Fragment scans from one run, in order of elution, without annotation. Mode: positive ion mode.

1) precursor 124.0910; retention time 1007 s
80.050 14
83.064 100
107.061 16
124.090 41

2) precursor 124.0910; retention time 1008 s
76.034 5
83.063 38
84.046 7
84.060 19
84.067 5
84.909 6
102.049 7
108.090 6
124.092 100

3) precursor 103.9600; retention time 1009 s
65.040 48
66.063 32
77.045 37
78.039 23
79.056 28
82.073 14
91.063 17
92.054 100
93.063 88
94.068 19

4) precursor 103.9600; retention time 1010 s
65.042 33
66.045 46
67.059 13
77.037 13
78.039 14
79.060 64
80.052 15
91.055 16
92.054 100
93.060 90

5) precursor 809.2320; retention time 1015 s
69.049 7
70.048 1
239.083 1
241.080 1
321.166 1
502.761 1
580.752 1
590.770 1
657.088 1
809.233 100

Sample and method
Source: Rhizoctonia solani
Instrument: Xevo G2 Q-Tof
Preparation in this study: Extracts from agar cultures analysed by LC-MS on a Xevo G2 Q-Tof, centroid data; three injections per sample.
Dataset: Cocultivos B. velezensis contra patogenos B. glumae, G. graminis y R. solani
